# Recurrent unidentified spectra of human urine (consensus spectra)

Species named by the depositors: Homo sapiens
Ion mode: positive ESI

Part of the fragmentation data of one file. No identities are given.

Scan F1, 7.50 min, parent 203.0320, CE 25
mz,intensity
132.0435,999
98.9751,365
116.9853,203
190.9848,168
101.0593,107
139.0016,92
111.0436,80
139.0743,74
172.0050,72
133.0469,59
139.1107,57
100.0752,52
129.0537,51
172.9746,49
83.0491,30
134.9955,27
81.0699,24
167.1051,23
104.0491,22

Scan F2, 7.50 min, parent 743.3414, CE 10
mz,intensity
743.3438,999
445.1680,342
442.2303,92
427.1595,75
446.1725,70
178.2285,66
259.1040,64
428.1426,61
718.3284,59
172.0719,51
272.1616,50
718.9946,45
68.9613,43
738.3385,41
634.3776,41
446.8413,40
665.7169,40
418.4120,40
325.0573,39
434.0341,39
104.0682,39
730.7690,38

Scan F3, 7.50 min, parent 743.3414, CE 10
mz,intensity
743.3423,999
445.1687,271
198.0586,64
427.1588,48
220.0405,46
442.2310,40
172.0719,39
428.1423,39
718.6609,38
259.1046,38
737.3378,30
708.4211,29
730.8698,28
621.2612,27
738.3367,27
699.1105,26
580.8323,26
157.0325,26
154.1300,26
659.9811,26
409.2016,26
300.9108,24

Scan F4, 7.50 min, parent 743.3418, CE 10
mz,intensity
743.3438,999
445.1685,355
202.0475,188
435.0253,78
427.1576,73
443.0357,72
654.0289,62
172.0715,60
653.0334,60
442.2300,60
718.6628,59
654.5300,56
715.1981,48
98.8933,46
659.6164,46
224.0296,45
100.1047,44
329.2351,44
580.5219,44
683.4362,44
509.6211,44

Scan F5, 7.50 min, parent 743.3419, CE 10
mz,intensity
743.3419,999
445.1685,351
202.0474,166
178.2274,117
427.1585,99
172.0718,84
259.1035,70
442.2299,63
428.1419,63
333.0033,55
516.4646,53
157.9946,50
711.9406,48
741.2220,47
126.9809,46
592.4670,45
184.9706,44
248.1644,44
445.4219,42
106.9574,27

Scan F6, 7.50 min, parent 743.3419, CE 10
mz,intensity
743.3417,999
445.1675,412
442.2290,120
202.0479,106
427.1581,99
623.6743,89
172.0724,84
321.2972,77
450.8622,76
729.6589,75
237.7293,73
222.0912,73
510.9535,71
684.3871,71
362.7561,67
446.1754,66
641.7211,66
112.9157,40

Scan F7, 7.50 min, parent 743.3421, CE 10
mz,intensity
743.3453,999
445.1673,329
202.0480,146
442.2297,78
653.0270,64
177.8298,59
727.3041,58
520.6519,54
174.1700,53
180.9216,52
208.8001,51
262.1425,51
453.5001,50
397.6613,49
195.8352,48
204.8655,48
522.4054,47
581.7177,46
326.0793,37
392.2112,34

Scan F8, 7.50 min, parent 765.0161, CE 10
mz,intensity
187.1078,999
765.0148,935
357.1761,482
454.2297,299
372.1506,239
511.2502,120
178.2277,106
337.0533,94
354.1419,80
452.4128,74
455.2325,68
202.0474,65
338.0564,62
583.1595,60
246.7221,58
188.1113,56
261.7894,56
466.1445,56
56.0546,56
439.6720,54
329.2926,52
597.2805,51

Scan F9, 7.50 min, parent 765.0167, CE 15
mz,intensity
187.1079,999
357.1769,519
454.2298,300
372.1513,274
70.0654,125
765.0146,96
511.2520,64
337.0534,63
354.1425,54
358.1808,53
261.1200,46
188.1114,43
759.0128,41
187.0711,40
455.2357,40
186.0874,38
244.1300,34
646.2943,29
759.3462,27
373.1559,25
755.5712,24
68.9369,23

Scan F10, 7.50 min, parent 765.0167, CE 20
mz,intensity
187.1080,999
357.1770,508
70.0653,339
454.2296,226
372.1516,186
187.0718,117
358.1798,104
188.1117,82
261.1202,77
354.1420,70
186.0877,59
244.1298,47
455.2340,47
344.1568,39
243.1090,35
338.0568,33
101.0706,31
268.1294,31
511.2526,30
579.0015,28
286.1413,28
244.0932,27

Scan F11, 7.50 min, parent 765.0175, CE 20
mz,intensity
187.1081,999
357.1776,559
70.0654,285
454.2306,258
372.1524,157
187.0719,119
358.1800,92
354.1407,89
261.1201,57
244.1300,56
455.2369,55
186.0880,55
301.1154,52
152.8742,46
676.3192,46
511.2524,43
524.1855,42
243.1104,40
627.8927,40
223.9487,39
179.1626,39
383.0682,39

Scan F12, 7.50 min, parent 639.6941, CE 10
mz,intensity
639.6930,999
202.0479,97
293.6969,62
475.0164,62
576.6970,59
458.4852,56
627.9162,53
103.9150,51
455.5453,51
582.4780,50
163.1967,50
535.7379,49
379.3043,47
448.5373,46
520.0416,46
448.5046,30
370.7153,30
64.9751,30
60.0759,29

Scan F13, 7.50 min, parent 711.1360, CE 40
mz,intensity
236.0233,999
254.0340,525
278.0338,204
210.0439,160
218.0126,142
192.0333,111
178.2274,65
242.0226,61
306.0291,50
238.9601,46
394.9552,43
453.0256,42
508.2214,41
94.9758,39
116.8717,38
200.2297,36
412.9670,36
641.6484,36
385.9844,36
543.8040,36
71.9453,35
569.4315,33

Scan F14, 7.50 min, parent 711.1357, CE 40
mz,intensity
236.0231,999
254.0338,651
278.0338,211
210.0437,166
218.0126,111
394.9556,98
368.9758,94
192.0331,92
412.9657,82
414.9437,76
306.0297,63
70.0652,58
369.0862,50
178.2260,49
521.6332,47
368.9365,44
296.0455,44
228.0553,43
272.0432,42
351.0760,42
84.0808,41
345.8976,39

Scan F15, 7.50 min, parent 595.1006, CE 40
mz,intensity
211.0042,999
328.0624,811
271.0406,390
118.0654,333
362.0684,256
105.0336,169
146.0602,101
320.0577,85
270.0433,81
346.0723,81
319.0570,79
361.0673,78
344.0592,74
210.0062,65
229.0152,64
332.0581,58
224.0294,57
254.0352,55
388.0498,50
260.0035,50
400.1831,49
236.0228,48

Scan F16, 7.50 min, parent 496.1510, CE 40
mz,intensity
241.0725,999
105.0339,99
236.0237,95
210.0444,77
254.0339,73
275.0605,67
237.0272,64
255.0382,46
242.0803,40
376.1394,38
192.0336,38
202.0980,38
358.1286,31
496.1518,29
273.0449,27
243.0883,26
211.0476,25
391.1086,23
362.0918,22
409.1196,20

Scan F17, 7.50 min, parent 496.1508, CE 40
mz,intensity
241.0725,999
105.0338,257
236.0232,251
210.0438,159
254.0341,143
237.0263,133
255.0377,103
192.0336,87
202.0980,81
275.0607,80
110.0713,62
211.0479,60
118.0652,49
320.1504,47
220.1085,44
242.0801,43
376.1397,39
411.9970,37
358.1285,36
328.1068,36
490.4865,32
273.0457,32

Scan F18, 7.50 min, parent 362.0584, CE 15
mz,intensity
302.0258,999
276.0464,643
320.0363,439
116.0710,180
236.0234,118
283.0110,93
258.0355,80
105.0335,76
282.0134,71
332.0452,67
254.0337,66
302.1967,62
201.0439,61
320.0143,42
186.0845,38
247.0749,36
362.0565,33
350.0568,32
219.0797,31
118.0654,30
171.0765,29
153.9798,26

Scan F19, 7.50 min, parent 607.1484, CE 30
mz,intensity
236.0237,999
397.0715,825
254.0343,605
327.1023,579
415.0821,238
353.0818,230
105.0336,181
192.0338,179
210.0445,154
218.0137,113
309.0921,110
162.0558,86
397.0991,82
358.0584,78
178.2292,74
310.7934,67
329.1794,62
204.2424,61
114.0558,61
106.1129,60
188.8649,57
288.0181,56

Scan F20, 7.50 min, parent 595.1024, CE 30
mz,intensity
328.0620,999
388.0479,415
416.0450,317
362.0696,195
387.0466,153
271.0410,125
146.0601,108
211.0044,105
105.0338,96
346.0729,78
434.0546,76
260.0036,75
261.0051,67
551.9088,63
224.0293,62
330.1277,59
79.8777,58
336.3188,54
167.8238,54
320.0591,52
87.0281,52
512.5093,48

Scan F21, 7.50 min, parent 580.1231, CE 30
mz,intensity
401.0645,999
240.0163,814
258.0270,580
331.0949,548
383.0821,294
318.9888,238
419.0760,225
357.0756,205
258.0083,153
214.0369,135
361.0510,124
220.0408,117
404.1391,104
339.0938,103
500.0339,101
278.0340,88
222.0061,86
196.0271,77
419.1226,72
349.1073,68
401.1129,67
343.0411,66

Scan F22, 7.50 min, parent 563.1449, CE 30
mz,intensity
354.0753,999
236.0235,307
336.0645,291
254.0338,192
340.0961,151
384.0876,144
105.0336,139
372.0857,126
397.0719,110
314.1254,63
327.1034,61
147.0439,56
383.0827,55
332.1368,53
70.0654,47
218.0136,46
51.0235,44
470.8479,43
414.1131,43
84.0810,42
313.1208,41
322.0858,40

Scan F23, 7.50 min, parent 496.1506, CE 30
mz,intensity
241.0726,999
496.1511,385
236.0236,287
105.0338,197
254.0338,179
237.0273,147
264.0986,145
255.0376,122
362.0920,114
398.0764,101
334.9764,94
411.9950,90
220.1084,85
333.9737,85
328.1056,74
409.1190,49
416.0686,44
327.1035,44
335.9693,38
383.0833,38
335.0575,36
202.0976,36

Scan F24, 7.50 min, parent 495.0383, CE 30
mz,intensity
236.0228,999
254.0333,468
397.0707,280
327.1015,232
218.0121,166
333.9894,94
210.0435,69
192.0329,65
353.0807,65
105.0331,54
415.0811,51
237.0262,50
309.0909,39
315.9807,32
398.0739,29
255.0367,23
328.1049,22

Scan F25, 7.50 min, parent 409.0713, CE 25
mz,intensity
236.0233,999
254.0339,608
210.0440,195
409.0712,180
192.0335,138
218.0127,128
266.0339,101
383.0919,66
248.0233,48
365.0812,39
284.0446,28
339.1022,24
233.1284,23

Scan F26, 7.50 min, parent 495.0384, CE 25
mz,intensity
397.0706,999
236.0228,715
254.0334,471
333.9896,324
415.0813,223
327.1015,220
353.0807,121
218.0123,118
315.9797,116
398.0739,106
105.0330,48
352.0008,35
237.0261,30
371.0912,30
309.0909,29
315.9551,24
416.0841,23
255.0367,21

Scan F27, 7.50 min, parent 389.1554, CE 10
mz,intensity
389.1554,999
213.1229,197
366.0669,18
213.0752,12
349.0482,12
214.1266,11
304.9999,6

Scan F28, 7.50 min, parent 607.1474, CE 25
mz,intensity
397.0714,999
236.0235,252
415.0819,223
327.1022,176
254.0341,154
353.0815,102
218.0131,39
202.0478,27
105.0336,22
210.0440,21

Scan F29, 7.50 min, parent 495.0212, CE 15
mz,intensity
415.0640,999
495.0209,866
333.9731,365
351.9837,82
315.9626,58
397.0713,27
433.0746,21

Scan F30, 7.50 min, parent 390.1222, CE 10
mz,intensity
390.1219,999
390.0097,97
390.0457,14
390.2493,6

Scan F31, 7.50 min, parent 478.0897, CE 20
mz,intensity
416.0890,999
478.0908,20

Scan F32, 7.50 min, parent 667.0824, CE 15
mz,intensity
353.0182,999
371.0289,313
391.0186,293
292.9967,164
330.9973,88
311.0077,60
491.0496,40
315.0180,36
349.0078,27
237.0072,26
265.0022,23
275.0075,22
335.0077,21

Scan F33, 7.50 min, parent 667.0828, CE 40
mz,intensity
237.0074,999
213.0073,903
194.9968,799
255.0180,423
265.0023,291
186.9917,126
176.9863,113
283.0130,99
144.9811,97
292.9972,88
232.9972,88
162.9916,79
214.9867,69
315.0180,60
218.9968,50
231.0179,50
158.9967,50
311.0078,38
273.0076,31
190.9866,30
205.0023,26
116.9861,24

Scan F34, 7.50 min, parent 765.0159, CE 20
mz,intensity
187.1079,999
357.1771,489
70.0653,291
454.2297,244
372.1517,184
261.1194,86
188.1114,75
187.0716,73
358.1805,71
354.1411,63
186.0875,55
243.1090,53
455.2334,50
244.1292,40
511.2515,37
268.1293,34
129.1023,29
344.1569,29
244.0935,21

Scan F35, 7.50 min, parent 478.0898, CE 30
mz,intensity
416.0891,999
233.0535,82
206.0249,70
359.0677,36

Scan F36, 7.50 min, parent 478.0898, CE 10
mz,intensity
416.0890,999
478.0901,210

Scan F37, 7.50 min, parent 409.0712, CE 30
mz,intensity
236.0233,999
254.0339,618
210.0440,462
192.0335,304
218.0127,127
266.0339,127
248.0233,51
228.0545,49
222.0440,32
284.0443,31

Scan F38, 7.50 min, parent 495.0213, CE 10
mz,intensity
495.0208,999
415.0637,197
333.9730,39
351.9831,15
397.0709,15
315.9636,10
433.0748,8

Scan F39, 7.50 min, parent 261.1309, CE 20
mz,intensity
261.1310,999

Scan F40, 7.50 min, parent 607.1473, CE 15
mz,intensity
397.0711,999
415.0816,241

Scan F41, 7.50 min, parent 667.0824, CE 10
mz,intensity
353.0182,999
391.0187,540
491.0501,352
371.0287,338
529.0501,130
409.0296,35
330.9979,32
292.9970,25
372.0179,21

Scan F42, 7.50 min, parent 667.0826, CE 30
mz,intensity
237.0073,999
265.0022,763
292.9971,726
255.0179,400
213.0072,367
194.9967,324
311.0077,286
283.0128,258
232.9971,152
353.0184,124
214.9864,118
330.9975,96
176.9863,74
273.0074,73
275.0079,68
186.9915,63
315.0178,53
303.0024,50
291.0175,45
251.0078,37
190.9866,30
371.0285,29

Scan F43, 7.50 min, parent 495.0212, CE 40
mz,intensity
288.0217,999
333.9732,697
236.0234,641
272.0269,631
254.0164,548
270.0112,546
254.0339,385
210.0441,351
192.0335,229
389.0850,197
351.9837,158
252.0006,104
315.9626,101
356.0511,98
208.0285,94
374.0614,89
218.0128,87
257.0034,74
371.0742,57
306.0324,54
110.0715,51
415.0639,50

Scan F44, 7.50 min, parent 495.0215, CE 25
mz,intensity
415.0641,999
333.9733,969
389.0850,219
351.9838,209
236.0235,170
315.9627,153
254.0340,96
288.0219,85
495.0217,78
371.0743,68
270.0112,51
272.0269,35
254.0167,33
433.0753,32
218.0129,25
397.0731,23

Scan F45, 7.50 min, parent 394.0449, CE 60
mz,intensity
210.0439,999
192.0334,955
56.9650,430
162.0228,119
180.0334,108
166.0323,102
236.0232,101
181.0174,91
165.0225,80
174.0228,78
169.0174,70
194.9967,70
228.0544,68
213.0072,67
134.0966,55
163.0068,52
254.0338,51
144.9810,43
187.0281,34
150.0915,32
162.9916,30
183.0330,29

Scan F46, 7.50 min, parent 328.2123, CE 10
mz,intensity
328.2121,999
231.0630,18
249.0736,16
305.0224,15
152.0708,13
263.9957,12
261.0324,10
311.0199,9
251.1280,6
269.1389,6

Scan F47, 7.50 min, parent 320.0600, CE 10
mz,intensity
320.0600,999
186.0198,143
279.0485,64
234.9930,44
272.0564,32
235.0168,31
302.0253,30
105.0337,28
297.0589,19
278.0453,14
296.9926,12
279.9903,10
234.0219,10
276.0462,8

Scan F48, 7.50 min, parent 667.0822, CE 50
mz,intensity
213.0071,999
194.9966,950
237.0072,311
144.9810,146
255.0178,146
176.9860,128
162.9915,110
169.0174,110
186.9916,79
158.9966,76
265.0019,56
231.0178,55
187.0279,55
98.9755,47
84.9598,42
126.9702,41
116.9860,37
209.0122,31
232.9974,30
151.0066,30
218.9964,29
214.9863,28

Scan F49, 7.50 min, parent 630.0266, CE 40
mz,intensity
333.9730,999
288.0216,634
270.0111,358
374.0373,240
351.9836,222
272.0267,176
315.9624,161
254.0161,159
213.0073,112
194.9968,104
356.0267,96
392.0479,77
252.0004,67
324.0217,61
306.0323,35
208.0283,31
296.0267,23

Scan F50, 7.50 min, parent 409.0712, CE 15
mz,intensity
409.0709,999
236.0232,282
254.0338,180
383.0915,85
365.0812,60
218.0126,40
266.0336,13
401.1019,8
339.1020,7

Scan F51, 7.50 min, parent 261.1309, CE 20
mz,intensity
261.1311,999

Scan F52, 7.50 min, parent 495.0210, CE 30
mz,intensity
333.9730,999
415.0639,491
389.0847,336
236.0233,313
351.9837,213
288.0216,208
254.0338,189
315.9624,150
270.0112,113
371.0741,106
272.0268,95
254.0163,86
218.0127,39
210.0441,24

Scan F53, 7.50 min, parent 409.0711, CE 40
mz,intensity
210.0439,999
192.0334,713
236.0232,391
254.0338,245
222.0440,99
228.0545,97
266.0338,58
218.0126,50
204.0334,45
174.0228,32
56.9650,30
248.0232,26

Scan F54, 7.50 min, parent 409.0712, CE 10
mz,intensity
409.0711,999
236.0232,35
254.0339,22
383.0913,18
365.0807,15
368.0442,13
218.0128,8

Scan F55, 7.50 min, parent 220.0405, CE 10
mz,intensity
220.0404,999
105.0338,138
192.0291,30
214.9933,26
84.9600,23
118.0654,21
197.0587,17
159.9918,17
177.9673,12
106.0369,12
210.0050,11
196.0549,10
202.0864,10
196.9833,10
197.0101,9
174.0187,8
163.0027,7
202.1074,7
202.0501,7
102.9704,7
210.0428,7
191.9945,7

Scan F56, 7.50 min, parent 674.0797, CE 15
mz,intensity
495.0209,999
415.0637,111
513.0313,41
220.0400,22

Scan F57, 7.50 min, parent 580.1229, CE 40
mz,intensity
240.0163,999
258.0268,676
214.0370,637
196.0265,384
331.0951,258
317.0609,136
222.0057,124
105.0339,94
232.0475,64
401.0645,52
236.0234,50
254.0335,46
118.0653,40
70.0653,29
210.0440,28
349.1059,24
313.0848,23
357.0756,22

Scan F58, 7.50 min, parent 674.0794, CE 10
mz,intensity
495.0207,999
513.0306,30

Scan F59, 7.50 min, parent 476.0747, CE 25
mz,intensity
328.0624,999
346.0729,75
253.0261,74
372.0564,37
271.0422,30
105.0338,29
228.0308,25

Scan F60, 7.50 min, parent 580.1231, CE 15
mz,intensity
401.0642,999
419.0788,215

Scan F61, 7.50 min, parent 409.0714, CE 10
mz,intensity
409.0711,999
236.0233,33
254.0339,20
383.0917,17
365.0808,15
218.0132,8

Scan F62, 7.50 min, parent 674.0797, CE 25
mz,intensity
415.0640,999
333.9731,439
495.0212,412
351.9839,238
389.0848,70
315.9630,58
254.0341,22
433.0753,21

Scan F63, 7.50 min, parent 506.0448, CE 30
mz,intensity
426.0868,999
344.9959,634
265.0389,359
236.0235,350
363.0065,326
254.0341,221
283.0495,201
416.0450,122
382.0968,84
444.0965,63
326.9855,61
247.0286,53
218.0126,37
105.0337,32
400.1064,27
